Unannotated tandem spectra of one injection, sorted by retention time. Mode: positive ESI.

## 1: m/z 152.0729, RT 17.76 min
78.999:2 92.051:2 92.902:3 97.009:10 101.027:2 107.962:3 110.062:87 111.046:3 124.078:3 125.004:8 129.022:5 133.952:3 134.062:2 152.073:100

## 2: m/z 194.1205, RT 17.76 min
58.067:20 59.075:2 82.935:7 107.051:7 109.960:2 118.956:2 135.046:65 138.068:3 141.972:12 147.959:2 156.959:2 170.976:16 171.029:2 194.120:100

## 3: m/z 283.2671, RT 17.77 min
55.056:53 57.071:100 69.072:87 71.087:70 81.072:55 83.087:69 85.103:40 93.072:33 95.087:51 97.103:41 135.119:37 247.245:56 265.256:50 283.266:48

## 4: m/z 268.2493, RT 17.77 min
59.033:28 61.012:24 73.049:25 75.028:35 77.044:59 79.023:16 91.059:78 93.038:72 105.075:27 119.091:12 133.106:10 147.122:9 245.233:100 268.249:23

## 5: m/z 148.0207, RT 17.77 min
68.006:38 77.102:31 92.051:80 97.010:81 105.072:44 109.026:32 130.031:47 138.036:63 148.021:100

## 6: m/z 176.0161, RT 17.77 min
55.936:13 78.999:9 88.970:4 97.009:32 106.994:29 125.004:100 125.963:4 128.953:15 130.067:8 135.947:7 146.963:19 153.958:9 158.005:19 176.016:17

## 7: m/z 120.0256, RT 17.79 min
56.051:5 60.988:5 61.041:8 72.082:4 74.062:7 78.999:12 93.071:3 97.009:52 102.014:3 102.093:7 103.056:16 120.026:100

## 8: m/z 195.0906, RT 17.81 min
67.056:4 79.056:5 81.035:11 81.072:5 83.051:4 89.061:11 93.072:6 95.087:4 109.960:5 110.073:6 121.103:4 136.049:6 138.068:43 195.090:100

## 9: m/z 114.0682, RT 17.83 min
68.051:9 72.939:100 86.062:2 86.073:4 90.950:35 108.960:6 114.068:40

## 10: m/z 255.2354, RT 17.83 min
55.056:23 55.936:35 57.072:36 69.072:37 71.087:20 81.072:22 83.087:25 95.087:21 121.103:21 183.915:25 201.926:25 213.926:100 219.214:23 231.936:37

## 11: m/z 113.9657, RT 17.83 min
68.051:6 72.939:100 86.073:4 90.950:35 108.960:5 113.965:10

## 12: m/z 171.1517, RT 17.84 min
55.056:17 69.072:8 72.046:63 83.087:23 89.073:68 89.942:14 97.009:14 107.952:14 125.963:16 130.968:17 141.972:7 148.020:17 148.979:67 171.152:100

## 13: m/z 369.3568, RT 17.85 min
67.056:8 69.072:9 81.072:19 83.087:8 93.072:10 95.087:18 105.072:9 107.087:9 109.103:16 119.088:9 135.119:13 147.119:24 161.135:19 369.356:100

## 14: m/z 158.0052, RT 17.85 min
55.936:14 70.943:4 72.939:4 78.999:11 97.009:41 106.994:26 111.970:5 125.004:100 125.963:3 128.953:8 129.981:4 135.947:4 146.963:9 153.958:5

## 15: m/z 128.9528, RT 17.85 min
55.056:16 55.936:100 57.035:16 58.067:18 69.035:11 73.078:9 83.051:15 83.087:11 84.046:14 88.970:19 97.009:33 101.109:11 123.968:10 128.953:53

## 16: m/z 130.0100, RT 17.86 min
60.988:3 71.931:3 78.999:11 84.046:13 84.083:22 89.942:3 97.009:100 107.952:2 120.025:23 125.004:2 125.963:5

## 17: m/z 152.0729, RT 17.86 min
53.941:3 92.902:3 97.009:11 101.027:2 106.006:2 107.962:3 110.062:81 111.046:3 123.968:2 125.005:8 129.022:5 133.952:4 134.062:3 152.073:100

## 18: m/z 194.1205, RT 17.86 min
58.067:21 82.935:5 107.051:7 108.963:2 109.961:2 118.956:2 135.046:71 138.068:3 141.972:13 147.959:3 149.061:3 170.975:16 171.029:2 194.120:100

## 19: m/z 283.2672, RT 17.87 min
55.056:56 57.072:100 69.072:95 71.087:67 81.072:58 83.087:63 85.103:42 95.087:58 97.103:56 121.103:44 135.119:42 247.245:58 265.256:60 283.266:51

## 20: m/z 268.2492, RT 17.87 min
59.033:31 61.012:21 73.049:21 75.028:34 77.043:64 79.023:17 91.059:88 93.038:76 97.103:9 105.075:25 119.091:14 161.138:9 245.233:100 268.248:24

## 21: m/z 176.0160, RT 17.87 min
55.936:12 78.999:8 88.970:4 97.009:30 106.994:28 125.004:100 125.963:4 128.953:15 130.067:9 135.947:8 146.963:21 153.958:10 158.005:21 176.016:21

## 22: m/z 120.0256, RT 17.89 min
60.988:7 61.041:4 74.062:6 78.932:3 78.999:12 88.006:3 91.950:3 97.009:60 98.898:3 102.015:3 102.093:4 103.056:13 120.025:100

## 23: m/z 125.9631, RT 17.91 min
53.040:3 56.966:3 70.067:3 71.954:2 80.051:42 82.067:2 84.046:3 84.961:57 98.062:7 102.950:5 102.972:13 108.046:100 120.983:5 125.963:3

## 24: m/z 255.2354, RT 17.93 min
55.056:21 55.936:30 57.071:32 69.072:30 81.072:19 83.087:27 95.087:19 97.103:18 183.915:27 201.925:25 203.941:17 213.926:100 231.936:37 236.942:20

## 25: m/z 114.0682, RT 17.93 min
68.051:8 72.939:100 86.062:3 86.073:3 90.950:37 108.960:5 114.068:37

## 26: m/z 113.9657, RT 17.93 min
68.051:7 72.939:100 86.073:4 90.950:31 108.960:6 113.966:9

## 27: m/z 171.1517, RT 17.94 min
55.056:15 69.072:9 72.046:59 83.087:20 89.073:62 89.942:14 97.009:13 107.952:15 125.963:17 130.968:20 141.972:6 148.021:14 148.979:65 171.152:100

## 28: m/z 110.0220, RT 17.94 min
78.000:8 82.067:4 87.006:100 88.006:4 96.011:15 97.011:2 105.005:3

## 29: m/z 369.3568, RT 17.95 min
67.056:8 69.072:8 81.072:17 83.087:9 93.072:9 95.087:18 105.072:8 109.103:16 119.087:8 133.103:7 135.119:13 147.119:22 161.135:18 369.356:100

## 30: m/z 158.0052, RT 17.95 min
55.936:14 70.944:4 72.939:3 78.999:11 97.009:38 106.994:26 111.970:6 125.004:100 125.963:2 128.953:7 129.981:3 135.947:4 146.963:8 153.958:5

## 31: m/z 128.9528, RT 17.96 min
55.056:21 55.936:100 57.035:17 58.067:15 69.072:11 73.078:12 83.051:13 83.087:11 84.046:15 88.970:16 97.009:38 101.109:13 123.967:12 128.953:53

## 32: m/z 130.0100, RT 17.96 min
60.988:3 71.931:3 78.999:11 84.046:11 84.083:21 97.009:100 107.952:2 120.025:24 125.005:2 125.963:4

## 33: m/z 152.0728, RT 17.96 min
53.941:3 92.051:3 92.902:4 97.009:12 106.994:3 107.962:3 110.062:93 111.046:4 124.077:3 125.005:9 129.022:5 133.952:4 134.062:4 152.073:100

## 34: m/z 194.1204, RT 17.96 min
58.067:16 82.935:7 107.051:6 108.963:1 109.960:2 118.956:2 135.046:62 138.068:3 141.972:11 147.959:3 148.078:2 149.062:3 170.975:18 194.120:100

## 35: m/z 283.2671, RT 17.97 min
55.056:55 57.072:100 69.072:79 71.087:60 81.072:52 83.087:67 85.103:34 95.087:48 97.103:38 109.103:29 121.103:31 247.245:58 265.256:50 283.267:39

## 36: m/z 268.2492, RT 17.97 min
59.033:30 61.012:23 73.049:24 75.028:35 77.043:62 79.023:20 91.059:81 93.038:76 97.103:9 105.075:32 119.091:13 133.106:11 245.233:100 268.249:28

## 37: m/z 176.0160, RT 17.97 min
55.936:15 78.999:10 88.970:5 97.009:30 106.994:30 125.004:100 125.963:5 128.953:16 130.067:7 135.947:8 146.963:21 153.958:10 158.005:18 176.016:19

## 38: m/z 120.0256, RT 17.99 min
56.051:4 60.988:7 61.041:7 72.082:3 74.062:8 75.042:3 78.999:10 92.051:4 97.009:58 102.015:4 102.057:3 102.093:7 103.056:15 120.025:100

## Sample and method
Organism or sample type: Homo sapiens
Study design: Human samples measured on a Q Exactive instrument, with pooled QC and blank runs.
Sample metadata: method: Q Exactive
Project: data grenoble-08-06-2020-blabla
